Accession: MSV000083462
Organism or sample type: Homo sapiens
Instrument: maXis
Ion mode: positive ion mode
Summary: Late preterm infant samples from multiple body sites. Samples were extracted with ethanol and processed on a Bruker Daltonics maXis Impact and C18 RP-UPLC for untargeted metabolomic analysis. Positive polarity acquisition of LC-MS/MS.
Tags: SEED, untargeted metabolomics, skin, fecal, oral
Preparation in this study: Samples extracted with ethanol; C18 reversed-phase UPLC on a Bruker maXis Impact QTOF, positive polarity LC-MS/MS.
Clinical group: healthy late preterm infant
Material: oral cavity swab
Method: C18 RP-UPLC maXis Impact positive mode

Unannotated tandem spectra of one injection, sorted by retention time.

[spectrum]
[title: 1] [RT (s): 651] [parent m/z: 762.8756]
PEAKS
99.081 : 572
117.091 : 933
175.133 : 961
215.146 : 576
233.173 : 999
389.251 : 697
409.270 : 937
438.791 : 614
447.289 : 583
467.306 : 510
467.806 : 517
496.343 : 593
505.331 : 947
563.376 : 746
621.422 : 565
679.459 : 808
737.503 : 805
738.505 : 576

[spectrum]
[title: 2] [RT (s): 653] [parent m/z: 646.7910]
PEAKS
115.075 : 87
117.089 : 222
175.133 : 154
313.195 : 111
337.103 : 999
380.247 : 122
389.249 : 217
409.266 : 165
429.287 : 128
438.290 : 153
438.791 : 105
447.292 : 277
467.307 : 164
467.815 : 90
505.333 : 248
525.357 : 132
563.376 : 165
621.422 : 223

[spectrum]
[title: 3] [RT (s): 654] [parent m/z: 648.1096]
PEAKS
117.090 : 71
175.133 : 47
331.206 : 45
337.104 : 524
338.111 : 57
371.240 : 47
389.252 : 72
409.264 : 67
438.286 : 100
438.790 : 60
447.295 : 96
467.312 : 48
467.813 : 45
496.334 : 62
505.334 : 94
563.375 : 122
621.418 : 115
648.108 : 999

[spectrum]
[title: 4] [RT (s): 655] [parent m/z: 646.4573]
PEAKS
117.091 : 439
175.134 : 291
186.123 : 241
313.199 : 335
331.208 : 338
337.104 : 999
351.225 : 281
380.247 : 406
389.251 : 460
409.268 : 382
438.288 : 425
447.291 : 816
467.314 : 271
496.334 : 271
505.332 : 612
525.350 : 283
563.378 : 600
621.419 : 626

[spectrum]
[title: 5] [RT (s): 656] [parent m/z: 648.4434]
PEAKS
117.092 : 48
175.133 : 38
337.104 : 368
338.108 : 54
380.247 : 52
389.252 : 95
409.268 : 65
438.282 : 56
438.786 : 37
447.292 : 96
448.295 : 37
467.312 : 53
496.331 : 43
505.335 : 94
554.371 : 44
563.378 : 81
621.421 : 78
648.443 : 999

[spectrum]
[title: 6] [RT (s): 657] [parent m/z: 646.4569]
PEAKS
117.091 : 512
175.134 : 333
186.124 : 319
233.174 : 305
313.197 : 383
337.104 : 927
371.241 : 291
380.246 : 416
389.249 : 571
409.266 : 412
409.769 : 297
438.290 : 518
447.291 : 999
467.311 : 527
496.327 : 430
505.334 : 739
563.373 : 547
621.420 : 724

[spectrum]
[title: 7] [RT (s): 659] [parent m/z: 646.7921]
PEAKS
117.090 : 625
175.134 : 391
186.124 : 294
313.198 : 313
337.104 : 999
351.227 : 298
380.247 : 356
389.251 : 745
409.267 : 682
409.767 : 270
438.289 : 656
447.293 : 969
467.307 : 451
496.328 : 400
505.333 : 700
525.355 : 245
563.375 : 659
621.421 : 596

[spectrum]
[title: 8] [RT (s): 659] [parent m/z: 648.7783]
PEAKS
117.091 : 94
157.104 : 66
186.124 : 87
337.104 : 412
338.109 : 64
380.247 : 75
389.251 : 120
409.266 : 78
438.289 : 108
438.787 : 76
447.294 : 177
467.309 : 107
467.808 : 65
496.328 : 70
505.334 : 118
563.372 : 127
621.420 : 132
648.777 : 999

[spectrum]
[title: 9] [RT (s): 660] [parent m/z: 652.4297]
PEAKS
175.067 : 42
203.094 : 64
204.091 : 42
209.029 : 56
232.113 : 68
249.062 : 55
307.102 : 64
337.105 : 999
338.108 : 162
365.142 : 50
505.327 : 42
539.273 : 46
563.375 : 66
621.419 : 51
648.779 : 549
649.112 : 571
649.445 : 223
649.790 : 44

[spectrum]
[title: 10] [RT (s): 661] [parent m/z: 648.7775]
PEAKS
117.091 : 110
175.134 : 71
313.199 : 79
331.208 : 72
337.105 : 591
338.109 : 107
380.248 : 105
389.252 : 101
409.269 : 154
438.291 : 164
447.293 : 172
467.314 : 88
496.332 : 102
505.336 : 123
563.376 : 98
621.418 : 126
622.422 : 68
648.779 : 999

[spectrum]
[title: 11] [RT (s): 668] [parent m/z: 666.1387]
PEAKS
115.074 : 693
186.123 : 812
244.167 : 504
331.209 : 724
380.243 : 750
389.251 : 575
409.267 : 668
409.767 : 608
438.291 : 733
447.289 : 948
467.310 : 425
467.813 : 809
496.328 : 572
505.338 : 999
506.334 : 413
554.380 : 402
563.374 : 705
621.414 : 566

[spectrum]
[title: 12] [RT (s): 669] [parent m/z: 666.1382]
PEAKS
117.089 : 433
175.132 : 520
331.207 : 331
351.230 : 350
380.248 : 396
389.251 : 594
409.268 : 419
409.767 : 351
438.288 : 594
438.790 : 343
447.289 : 999
448.291 : 310
467.313 : 413
467.813 : 396
505.335 : 840
525.353 : 452
563.377 : 639
621.412 : 515

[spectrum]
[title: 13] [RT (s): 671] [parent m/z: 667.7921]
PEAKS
117.091 : 89
175.132 : 52
186.124 : 45
351.225 : 62
380.245 : 51
389.250 : 55
409.265 : 84
438.287 : 80
438.791 : 70
447.295 : 84
467.307 : 48
496.324 : 44
496.830 : 50
505.338 : 79
525.347 : 43
563.380 : 99
621.415 : 81
667.790 : 999

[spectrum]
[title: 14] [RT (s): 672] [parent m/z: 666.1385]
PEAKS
117.090 : 783
175.133 : 587
186.124 : 352
233.173 : 336
351.224 : 349
380.248 : 442
389.251 : 789
409.265 : 546
438.285 : 496
447.293 : 916
467.311 : 705
467.815 : 410
496.334 : 497
505.336 : 999
525.355 : 451
563.376 : 925
621.416 : 930
622.416 : 334

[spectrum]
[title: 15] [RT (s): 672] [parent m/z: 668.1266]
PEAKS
117.089 : 83
157.104 : 59
175.133 : 85
313.202 : 66
380.244 : 86
389.250 : 133
409.269 : 117
438.289 : 106
438.793 : 95
447.295 : 181
467.306 : 103
496.331 : 119
496.831 : 63
505.332 : 139
525.351 : 99
563.376 : 131
621.416 : 112
668.126 : 999

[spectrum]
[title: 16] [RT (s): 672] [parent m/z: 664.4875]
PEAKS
117.091 : 704
175.132 : 542
186.124 : 591
233.174 : 417
331.211 : 373
371.237 : 429
389.251 : 897
409.269 : 516
438.285 : 775
438.793 : 426
447.294 : 999
448.301 : 385
467.307 : 719
467.809 : 369
496.330 : 579
505.336 : 964
563.378 : 907
621.417 : 934

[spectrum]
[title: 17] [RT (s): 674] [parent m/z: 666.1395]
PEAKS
117.090 : 606
157.103 : 348
157.121 : 356
175.133 : 522
233.174 : 401
313.198 : 318
331.210 : 311
380.247 : 500
389.249 : 880
409.266 : 698
438.289 : 562
447.292 : 999
467.310 : 349
496.328 : 363
505.337 : 781
525.353 : 347
563.375 : 757
621.418 : 707

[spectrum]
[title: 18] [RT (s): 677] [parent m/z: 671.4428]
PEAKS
174.072 : 40
203.095 : 32
249.062 : 44
505.338 : 31
539.270 : 38
597.307 : 32
621.421 : 43
667.461 : 61
667.794 : 733
668.126 : 999
668.460 : 633
668.794 : 191
669.131 : 33

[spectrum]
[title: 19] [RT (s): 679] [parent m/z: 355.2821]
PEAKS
105.033 : 63
115.963 : 54
285.028 : 61
355.283 : 999

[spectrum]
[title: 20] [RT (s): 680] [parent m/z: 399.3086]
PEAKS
115.964 : 59
117.961 : 47
248.071 : 54
344.668 : 32
352.677 : 121
353.176 : 62
399.308 : 999

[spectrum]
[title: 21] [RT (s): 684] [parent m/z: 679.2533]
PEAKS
337.104 : 464
338.108 : 95
365.137 : 999
366.138 : 216
437.284 : 30
677.119 : 48

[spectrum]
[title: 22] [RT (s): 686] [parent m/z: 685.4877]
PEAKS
117.090 : 612
175.132 : 530
186.123 : 488
380.250 : 472
389.252 : 760
409.268 : 496
438.285 : 692
438.793 : 472
445.283 : 506
447.294 : 991
467.311 : 697
496.330 : 527
505.333 : 885
525.352 : 527
563.376 : 787
621.421 : 631
679.463 : 999
680.464 : 421

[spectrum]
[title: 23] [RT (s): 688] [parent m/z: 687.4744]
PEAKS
117.091 : 95
175.130 : 65
313.200 : 83
380.244 : 75
389.252 : 135
409.264 : 103
438.285 : 119
438.788 : 72
447.292 : 114
467.310 : 82
467.813 : 72
496.330 : 90
505.336 : 141
563.371 : 102
621.423 : 115
679.463 : 117
680.468 : 72
687.473 : 999

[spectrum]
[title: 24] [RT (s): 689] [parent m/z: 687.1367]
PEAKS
117.090 : 84
313.201 : 43
380.245 : 80
389.249 : 102
409.268 : 88
409.766 : 50
438.287 : 95
447.291 : 122
467.307 : 89
467.805 : 43
496.332 : 59
505.337 : 79
525.352 : 63
563.372 : 94
621.418 : 111
679.457 : 94
680.465 : 49
687.138 : 999

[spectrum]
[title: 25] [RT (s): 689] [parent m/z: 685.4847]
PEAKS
117.091 : 682
175.130 : 494
380.248 : 515
389.248 : 815
409.266 : 706
438.290 : 672
447.293 : 995
467.310 : 702
467.810 : 348
496.332 : 626
505.331 : 568
525.348 : 419
525.851 : 342
563.374 : 648
621.419 : 743
622.424 : 410
679.458 : 999
680.462 : 356

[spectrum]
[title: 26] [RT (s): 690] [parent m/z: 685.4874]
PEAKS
117.091 : 799
175.130 : 487
186.124 : 819
380.245 : 634
389.251 : 689
409.266 : 742
438.290 : 663
438.790 : 434
447.292 : 999
467.305 : 525
467.812 : 407
496.333 : 390
505.335 : 686
525.351 : 552
563.374 : 838
564.381 : 385
621.421 : 682
679.459 : 795

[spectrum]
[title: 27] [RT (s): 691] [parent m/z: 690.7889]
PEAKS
261.133 : 37
563.376 : 31
621.416 : 37
679.463 : 30
686.803 : 77
687.038 : 30
687.139 : 983
687.473 : 999
687.809 : 641
688.143 : 202
688.474 : 77

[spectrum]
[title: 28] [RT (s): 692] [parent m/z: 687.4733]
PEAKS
117.091 : 109
186.123 : 64
351.224 : 82
380.245 : 116
389.251 : 97
409.268 : 98
438.287 : 119
438.792 : 84
447.293 : 164
467.310 : 99
467.815 : 66
496.330 : 104
505.332 : 106
525.354 : 67
563.377 : 99
621.421 : 114
679.458 : 120
687.472 : 999

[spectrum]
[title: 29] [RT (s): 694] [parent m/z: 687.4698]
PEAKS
117.091 : 64
175.133 : 58
186.124 : 73
313.202 : 66
380.244 : 98
389.253 : 114
409.267 : 122
438.287 : 157
438.791 : 77
447.293 : 182
467.311 : 120
496.330 : 76
505.334 : 134
525.351 : 71
563.377 : 104
621.419 : 117
679.459 : 153
687.474 : 999

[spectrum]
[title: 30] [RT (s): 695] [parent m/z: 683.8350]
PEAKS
117.091 : 776
157.104 : 465
175.132 : 639
366.139 : 513
380.247 : 575
389.250 : 840
409.270 : 892
438.288 : 885
438.791 : 622
447.295 : 820
467.312 : 734
467.810 : 473
496.330 : 579
505.335 : 999
525.354 : 394
563.377 : 808
621.419 : 968
679.461 : 980

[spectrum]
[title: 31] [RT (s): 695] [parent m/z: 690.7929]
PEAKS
249.057 : 34
505.327 : 33
597.314 : 33
621.412 : 32
679.467 : 39
686.792 : 46
687.139 : 826
687.473 : 999
687.806 : 585
688.141 : 183
688.475 : 97
688.807 : 32

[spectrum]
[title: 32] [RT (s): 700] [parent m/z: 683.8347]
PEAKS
117.091 : 757
233.175 : 413
365.134 : 498
366.138 : 554
380.247 : 427
389.251 : 999
409.267 : 635
438.289 : 602
438.789 : 453
447.293 : 955
467.307 : 816
467.814 : 470
496.330 : 583
505.336 : 896
563.377 : 784
621.417 : 694
679.461 : 883
680.463 : 458

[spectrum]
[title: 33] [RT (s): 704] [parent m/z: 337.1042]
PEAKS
115.964 : 40
117.961 : 29
335.184 : 114
337.104 : 999

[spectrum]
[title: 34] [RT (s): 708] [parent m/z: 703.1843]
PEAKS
117.091 : 469
233.175 : 239
313.196 : 232
365.135 : 999
380.246 : 262
389.245 : 237
409.267 : 431
438.289 : 367
438.797 : 237
447.294 : 496
467.309 : 391
496.333 : 420
496.833 : 285
505.338 : 381
525.860 : 257
563.377 : 297
621.418 : 379
679.460 : 461

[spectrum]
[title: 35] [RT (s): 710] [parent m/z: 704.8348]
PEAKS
117.091 : 312
175.133 : 189
313.198 : 203
365.135 : 999
366.138 : 189
380.247 : 172
389.249 : 402
409.266 : 317
438.290 : 441
447.294 : 307
467.307 : 316
496.326 : 287
496.831 : 193
505.333 : 462
554.369 : 224
563.376 : 381
621.420 : 263
679.463 : 291

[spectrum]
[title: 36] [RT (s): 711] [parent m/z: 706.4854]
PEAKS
117.091 : 56
157.105 : 39
186.123 : 45
365.135 : 232
366.139 : 46
380.246 : 55
389.251 : 77
409.269 : 63
438.283 : 61
447.290 : 86
467.308 : 66
467.812 : 44
496.330 : 61
505.330 : 51
563.375 : 59
621.415 : 53
679.463 : 74
706.485 : 999

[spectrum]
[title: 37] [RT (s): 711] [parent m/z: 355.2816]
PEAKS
105.032 : 45
115.966 : 61
353.193 : 48
355.282 : 999

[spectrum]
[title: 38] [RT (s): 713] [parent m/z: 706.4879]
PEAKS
117.091 : 58
175.133 : 49
365.135 : 192
366.138 : 38
380.247 : 51
389.249 : 48
409.267 : 49
438.289 : 60
438.793 : 47
447.294 : 59
467.309 : 54
496.330 : 46
505.335 : 60
525.350 : 32
563.378 : 38
621.415 : 43
679.459 : 48
706.487 : 999

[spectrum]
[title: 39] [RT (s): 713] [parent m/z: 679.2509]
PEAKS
337.105 : 408
338.108 : 89
365.135 : 999
366.141 : 258
367.142 : 43

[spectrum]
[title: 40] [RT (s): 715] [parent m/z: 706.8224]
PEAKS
351.226 : 57
365.135 : 279
366.140 : 50
380.246 : 71
389.248 : 85
409.269 : 98
438.287 : 113
447.291 : 88
467.309 : 111
467.815 : 55
496.327 : 65
505.337 : 80
525.349 : 64
554.373 : 69
563.379 : 76
621.419 : 78
679.462 : 78
706.821 : 999

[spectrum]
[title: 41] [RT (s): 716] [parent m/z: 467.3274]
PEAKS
115.964 : 475
180.988 : 999
318.797 : 524

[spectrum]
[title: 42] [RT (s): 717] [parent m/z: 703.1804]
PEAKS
117.091 : 429
157.105 : 321
175.131 : 290
186.124 : 441
365.137 : 999
380.248 : 367
389.253 : 528
409.265 : 500
438.287 : 567
447.294 : 664
467.310 : 598
467.808 : 289
496.327 : 369
496.831 : 320
505.333 : 490
563.376 : 420
621.420 : 487
679.465 : 521

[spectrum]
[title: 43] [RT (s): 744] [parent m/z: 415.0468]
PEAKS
105.034 : 342
149.060 : 999
150.062 : 56
150.984 : 96
168.993 : 56
195.010 : 100
212.984 : 191
220.991 : 31
230.994 : 44
238.999 : 187
240.002 : 36
257.014 : 35
283.025 : 295
284.027 : 62
415.047 : 45

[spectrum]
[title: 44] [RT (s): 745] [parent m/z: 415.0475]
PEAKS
105.033 : 347
149.059 : 999
150.064 : 102
150.983 : 116
168.995 : 61
176.999 : 35
195.009 : 106
212.983 : 88
220.988 : 35
230.996 : 58
238.999 : 187
257.009 : 34
265.015 : 61
283.026 : 233

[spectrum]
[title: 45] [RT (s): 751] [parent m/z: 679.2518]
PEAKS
337.104 : 482
338.108 : 94
365.136 : 999
366.140 : 207
